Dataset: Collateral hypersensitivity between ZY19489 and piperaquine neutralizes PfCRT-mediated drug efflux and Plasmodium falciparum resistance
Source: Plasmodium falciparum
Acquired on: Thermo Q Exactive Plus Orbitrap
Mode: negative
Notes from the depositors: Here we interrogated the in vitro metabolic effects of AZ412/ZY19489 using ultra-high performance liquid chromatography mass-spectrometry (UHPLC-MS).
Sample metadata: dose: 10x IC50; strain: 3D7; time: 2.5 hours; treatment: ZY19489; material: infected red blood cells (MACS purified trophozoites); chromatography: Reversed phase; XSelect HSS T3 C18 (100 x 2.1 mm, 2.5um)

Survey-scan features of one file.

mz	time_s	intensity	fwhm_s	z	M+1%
136.077	850	1.5e5	17	-	-
442.018	850	1.5e5	6	-	-
166.976	850	1.3e5	6	-	-
139.040	850	1.3e5	7	-	-
201.041	850	9.3e4	6	-	-
299.235	850	6.4e4	12	-	-
187.062	850	5.9e4	28	-	-
275.018	851	1.7e5	6	-	-
320.979	851	1.7e5	5	-	-
578.961	851	8.2e4	6	-	-
193.018	851	7.8e4	8	-	-
496.944	852	7.8e4	6	-	-
201.077	852	4.0e5	7	1	10
381.073	852	5.7e4	7	-	-
194.928	853	4.4e5	4	-	-
174.627	853	6.1e4	6	-	-
232.047	853	1.4e5	6	-	-
282.954	854	6.7e4	7	-	-
350.913	854	5.4e4	5	-	-
159.067	855	2.1e5	21	1	9
168.991	855	7.3e4	5	-	-
266.959	855	1.1e5	5	-	-
174.982	856	1.2e5	6	-	-
248.024	856	6.2e4	5	-	-
183.978	856	1.5e5	7	-	-
470.871	856	9.9e4	7	-	-
450.885	856	6.5e4	7	-	-
140.968	857	2.7e5	6	-	-
184.974	857	2.7e5	7	-	-
174.961	857	2.1e5	3	-	-
624.854	857	2.0e5	6	-	-
294.907	857	1.4e5	7	-	-
195.927	857	1.2e5	6	-	-
558.066	857	9.9e4	7	-	-
196.886	857	9.3e4	6	-	-
139.971	857	7.2e4	5	-	-
198.992	857	5.7e4	7	-	-
370.893	858	1.3e5	4	-	-
177.040	858	7.0e4	8	-	-
176.917	858	6.3e4	6	-	-
